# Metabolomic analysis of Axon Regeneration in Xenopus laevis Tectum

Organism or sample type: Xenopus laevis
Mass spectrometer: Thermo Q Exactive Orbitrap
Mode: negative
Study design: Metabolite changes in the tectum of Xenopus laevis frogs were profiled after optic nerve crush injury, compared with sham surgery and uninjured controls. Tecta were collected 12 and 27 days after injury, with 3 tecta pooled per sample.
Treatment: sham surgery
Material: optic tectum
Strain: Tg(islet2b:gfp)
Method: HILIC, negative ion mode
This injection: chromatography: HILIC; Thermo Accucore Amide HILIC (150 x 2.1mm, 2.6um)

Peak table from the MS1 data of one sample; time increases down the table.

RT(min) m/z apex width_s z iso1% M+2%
5.33 172.076 1.1e4 4 - - -
5.35 172.091 8.9e4 15 - - -
5.35 136.107 7.0e4 22 - - -
5.40 88.003 9.6e4 6 - - -
5.40 789.511 2.9e4 5 - - -
5.40 180.052 1.3e4 5 - - -
5.40 119.993 1.2e4 9 - - -
5.42 135.075 2.9e5 7 - - -
5.42 138.859 2.0e5 4 - - -
5.42 173.085 2.0e5 10 - - -
5.42 164.836 2.0e5 5 - - -
5.42 209.068 1.5e5 6 - - -
5.42 189.931 1.5e5 7 - - -
5.42 282.038 1.4e5 5 - - -
5.42 254.125 1.2e5 9 1 17 -
5.42 84.008 1.0e5 5 - - -
5.42 135.970 9.9e4 4 - - -
5.42 272.009 9.0e4 6 - - -
5.42 106.022 8.6e4 4 - - -
5.42 156.056 8.3e4 4 - - -
5.42 196.947 7.8e4 21 - - -
5.42 126.880 7.8e4 6 - - -
5.42 244.096 7.5e4 6 - - -
5.42 87.008 5.9e4 4 - - -
5.42 182.022 5.9e4 6 - - -
5.42 293.050 5.6e4 7 - - -
5.42 321.211 5.4e4 9 - - -
5.42 256.050 5.3e4 4 - - -
5.42 174.864 4.6e4 5 - - -
5.42 274.890 4.5e4 20 - - -
5.42 107.993 4.1e4 4 - - -
5.42 92.974 4.0e4 5 - - -
5.42 158.846 3.5e4 5 - - -
5.42 151.025 3.3e4 5 - - -
5.42 182.988 3.3e4 8 - - -
5.42 221.801 3.2e4 7 - - -
5.42 186.883 3.1e4 5 - - -
5.42 161.045 3.1e4 6 - - -
5.42 223.798 3.1e4 5 - - -
5.42 206.944 2.8e4 5 - - -
5.42 256.060 2.6e4 9 - - -
5.42 181.900 2.6e4 7 - - -
5.42 246.093 2.6e4 6 - - -
5.42 286.854 2.4e4 14 - - -
5.42 87.725 2.4e4 4 - - -
5.42 203.947 2.4e4 6 - - -
5.42 191.929 2.2e4 4 - - -
5.42 122.925 2.2e4 8 - - -
5.42 87.726 2.0e4 7 - - -
5.42 358.852 2.0e4 6 - - -
5.42 159.869 1.9e4 6 - - -
5.42 344.980 1.9e4 7 - - -
5.42 182.112 1.9e4 8 - - -
5.42 144.943 1.8e4 12 - - -
5.42 184.019 1.8e4 10 - - -
5.42 202.949 1.7e4 8 - - -
5.42 176.817 1.7e4 12 - - -
5.42 195.051 1.7e4 6 - - -
5.42 789.532 1.7e4 4 - - -
5.42 103.039 1.6e4 8 - - -
5.42 250.094 1.6e4 12 - - -
5.42 130.087 1.6e4 9 - - -
5.42 181.902 1.3e4 9 - - -
5.42 173.870 1.3e4 6 - - -
5.42 175.061 1.2e4 8 - - -
5.42 170.072 1.2e4 9 - - -
5.42 239.077 1.2e4 8 - - -
5.42 72.992 1.1e4 6 - - -
5.42 164.056 1.1e4 10 - - -
5.42 123.056 1.0e4 8 - - -
5.44 87.728 2.0e4 4 - - -
5.44 134.072 1.5e4 6 - - -
5.44 265.989 1.5e4 12 - - -
5.46 274.007 2.0e4 7 - - -
5.46 265.148 9.9e3 8 - - -
5.47 130.957 2.4e5 3 - - -
5.47 179.056 2.4e5 3 1 7 -
5.47 138.859 1.3e5 3 - - -
5.47 269.088 6.2e4 7 - - -
5.47 273.894 1.4e4 9 - - -
5.56 80.974 2.6e5 6 - - -
5.56 135.075 1.6e5 3 - - -
5.56 114.016 1.1e5 5 - - -
5.56 130.050 7.9e4 5 - - -
5.56 212.921 6.7e4 5 - - -
5.56 157.871 6.1e4 5 - - -
5.56 90.997 6.1e4 6 - - -
5.56 101.023 5.3e4 15 - - -
5.56 110.898 4.8e4 5 - - -
5.56 116.928 4.7e4 8 - - -
5.56 138.019 4.6e4 5 - - -
5.56 164.102 4.3e4 6 - - -
5.56 159.869 4.0e4 5 - - -
5.56 131.034 3.3e4 6 - - -
5.56 90.987 3.2e4 7 - - -
5.56 142.975 2.6e4 8 - - -
5.56 181.900 2.5e4 7 - - -
5.56 193.926 2.4e4 14 - - -
5.56 91.015 2.2e4 5 - - -
5.56 90.990 2.0e4 9 - - -
